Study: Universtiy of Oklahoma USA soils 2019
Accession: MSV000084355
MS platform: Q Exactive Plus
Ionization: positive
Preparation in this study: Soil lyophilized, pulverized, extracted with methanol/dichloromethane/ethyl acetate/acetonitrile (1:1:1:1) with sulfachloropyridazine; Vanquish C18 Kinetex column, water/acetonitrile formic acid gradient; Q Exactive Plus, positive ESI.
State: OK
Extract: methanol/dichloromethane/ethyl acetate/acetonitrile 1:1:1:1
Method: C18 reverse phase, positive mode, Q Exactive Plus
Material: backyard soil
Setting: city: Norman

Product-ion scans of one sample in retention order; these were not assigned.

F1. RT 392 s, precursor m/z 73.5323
m/z (Th)  Abundance [%]
50.015  8
50.107  8
56.050  100
57.034  42
57.687  9
65.148  9
71.554  18

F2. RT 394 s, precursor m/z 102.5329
m/z (Th)  Abundance [%]
56.965  100
70.013  13
79.018  33
88.024  16

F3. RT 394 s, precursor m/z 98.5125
m/z (Th)  Abundance [%]
56.965  100
57.045  5
70.066  5

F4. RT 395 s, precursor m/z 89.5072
m/z (Th)  Abundance [%]
61.029  15
70.066  4
72.045  5
72.081  100

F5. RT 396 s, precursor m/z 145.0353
m/z (Th)  Abundance [%]
60.987  4
62.930  11
78.997  6
84.960  3
97.008  14
103.956  4
104.009  3
121.966  29
122.019  100
145.035  26

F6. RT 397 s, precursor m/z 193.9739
m/z (Th)  Abundance [%]
58.066  28
107.049  19
135.044  100
152.947  3

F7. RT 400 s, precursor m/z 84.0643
m/z (Th)  Abundance [%]
56.050  100
70.008  19

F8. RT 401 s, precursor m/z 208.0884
m/z (Th)  Abundance [%]
56.965  3
84.960  100
102.970  16
120.981  4
125.986  18
143.997  26
167.013  10

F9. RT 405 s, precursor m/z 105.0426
m/z (Th)  Abundance [%]
53.039  46
60.958  30
95.049  100
105.045  33

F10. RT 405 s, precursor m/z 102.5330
m/z (Th)  Abundance [%]
56.966  100
70.013  14
79.018  40
88.023  20

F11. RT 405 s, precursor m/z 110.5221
m/z (Th)  Abundance [%]
56.965  11
60.045  5
72.938  7
77.999  14
87.004  100
88.005  19
88.024  11
96.010  12
97.010  11
99.014  7

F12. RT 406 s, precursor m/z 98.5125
m/z (Th)  Abundance [%]
56.965  100
57.045  7
70.065  5

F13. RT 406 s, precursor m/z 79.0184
m/z (Th)  Abundance [%]
57.459  7
61.011  10
61.904  7
63.998  32
69.682  6
71.176  12
76.435  6
79.022  100

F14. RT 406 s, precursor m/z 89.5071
m/z (Th)  Abundance [%]
61.029  15
70.066  6
72.045  7
72.081  100

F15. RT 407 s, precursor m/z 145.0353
m/z (Th)  Abundance [%]
60.987  4
62.930  15
78.998  6
97.008  13
103.956  5
104.009  5
120.024  3
121.966  41
122.019  100
145.035  25

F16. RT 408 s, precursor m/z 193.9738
m/z (Th)  Abundance [%]
58.066  23
107.049  18
135.044  100
152.947  3

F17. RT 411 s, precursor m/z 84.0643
m/z (Th)  Abundance [%]
52.034  3
56.050  100

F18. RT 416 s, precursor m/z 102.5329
m/z (Th)  Abundance [%]
56.966  100
70.013  15
79.018  38
88.024  19

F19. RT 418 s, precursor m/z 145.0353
m/z (Th)  Abundance [%]
62.930  24
78.998  5
84.960  6
97.008  15
103.956  8
104.009  4
121.966  64
122.019  100
145.035  27

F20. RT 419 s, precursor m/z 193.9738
m/z (Th)  Abundance [%]
58.066  25
107.049  18
135.044  100
176.070  4

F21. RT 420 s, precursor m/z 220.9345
m/z (Th)  Abundance [%]
56.966  12
57.071  15
90.977  100
174.985  13
198.000  8

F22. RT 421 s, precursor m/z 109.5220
m/z (Th)  Abundance [%]
72.938  4
77.999  14
86.007  3
87.004  100
96.010  12

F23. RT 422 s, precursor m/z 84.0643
m/z (Th)  Abundance [%]
56.050  100

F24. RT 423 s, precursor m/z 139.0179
m/z (Th)  Abundance [%]
56.965  100
97.992  5

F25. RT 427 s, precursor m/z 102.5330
m/z (Th)  Abundance [%]
56.966  100
70.013  11
79.018  42
88.023  21

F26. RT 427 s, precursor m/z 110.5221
m/z (Th)  Abundance [%]
56.965  7
72.938  6
77.999  16
87.004  100
88.005  24
88.023  8
90.948  5
96.010  10
97.010  12
99.014  7

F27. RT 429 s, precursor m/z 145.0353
m/z (Th)  Abundance [%]
62.930  36
78.998  6
84.960  7
97.008  15
103.956  9
104.009  6
121.966  88
122.019  100
145.035  20

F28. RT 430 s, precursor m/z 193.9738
m/z (Th)  Abundance [%]
58.066  26
70.082  5
107.049  18
135.044  100
176.070  4

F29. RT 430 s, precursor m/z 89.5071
m/z (Th)  Abundance [%]
50.906  4
61.029  9
72.045  9
72.081  100

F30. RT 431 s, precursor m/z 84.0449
m/z (Th)  Abundance [%]
56.050  21
84.045  100
